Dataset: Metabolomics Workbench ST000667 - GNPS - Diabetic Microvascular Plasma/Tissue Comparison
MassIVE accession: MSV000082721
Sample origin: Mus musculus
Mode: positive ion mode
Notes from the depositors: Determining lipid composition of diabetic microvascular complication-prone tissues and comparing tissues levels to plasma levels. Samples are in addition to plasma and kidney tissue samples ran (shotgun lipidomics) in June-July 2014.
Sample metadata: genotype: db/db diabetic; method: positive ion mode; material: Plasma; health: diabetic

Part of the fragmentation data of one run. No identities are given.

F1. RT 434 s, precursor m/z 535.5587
(517.5140 20%) | (505.5159 6%) | (283.2816 11%) | (282.2792 11%) |
(271.2822 2%) | (265.2713 100%) | (264.2679 88%) | (253.2712 8%) |
(252.2664 8%)

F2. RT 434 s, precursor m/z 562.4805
(562.4814 39%) | (547.4830 9%) | (545.4746 4%) | (545.4423 4%) |
(527.4409 86%) | (517.4573 100%) | (471.3842 6%) | (471.3716 3%) |
(413.3408 2%) | (275.1592 3%) | (215.1401 4%) | (201.0915 21%) |
(159.0793 17%)

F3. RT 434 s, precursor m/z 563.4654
(548.5051 6%) | (546.4670 10%) | (528.4462 100%) | (527.4669 4%) |
(518.4615 89%) | (517.4610 10%) | (507.4081 6%) | (293.1852 3%) |
(293.1779 3%) | (237.1144 12%) | (209.1168 9%) | (202.0979 9%) |
(201.0925 16%) | (159.0785 8%)

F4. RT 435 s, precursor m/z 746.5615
(746.5547 48%) | (605.5640 3%) | (605.5437 10%) | (579.5323 100%) |
(552.5476 13%) | (327.2827 7%) | (296.2933 5%) | (253.2525 7%) |
(195.0350 72%) | (184.0721 14%) | (152.9859 4%) | (116.9673 5%)

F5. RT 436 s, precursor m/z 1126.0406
(1126.0326 73%) | (811.5979 3%) | (789.6096 10%) | (788.6137 19%) |
(743.5335 3%) | (742.5320 10%) | (574.5135 100%) | (534.5166 2%) |
(184.0716 2%)

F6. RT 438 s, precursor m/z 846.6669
(846.6651 16%) | (788.6113 100%) | (184.0729 11%)

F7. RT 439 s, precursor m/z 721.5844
(580.5350 100%) | (579.5312 11%)

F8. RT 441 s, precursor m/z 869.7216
(869.7144 11%) | (811.6586 100%) | (253.0890 9%) | (195.0339 2%) |
(184.0731 13%)

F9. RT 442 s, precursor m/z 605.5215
(545.5009 53%) | (411.1072 8%) | (411.0686 13%) | (411.0453 100%) |
(335.1851 2%) | (308.2878 4%) | (217.0194 55%) | (59.0630 28%)

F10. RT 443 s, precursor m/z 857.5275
(857.5150 13%) | (799.6512 32%) | (663.4937 100%) | (217.0182 3%) |
(184.0736 10%)

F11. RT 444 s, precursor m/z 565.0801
(565.0853 5%) | (547.4775 7%) | (529.4776 12%) | (473.3929 3%) |
(371.0538 100%) | (353.0409 6%) | (329.0086 16%) | (328.9948 6%) |
(310.9976 5%) | (268.9406 3%) | (203.1051 3%) | (195.0356 24%) |
(161.0985 5%) | (116.9698 4%)

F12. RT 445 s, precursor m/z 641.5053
(641.5004 100%) | (639.4634 1%) | (583.0902 1%) | (565.0822 6%) |
(518.4590 1%) | (508.4096 4%) | (389.0631 8%) | (371.0542 14%) |
(339.2851 1%) | (285.2191 1%) | (253.0878 5%) | (195.0355 16%) |
(116.9666 1%) | (59.0620 1%)
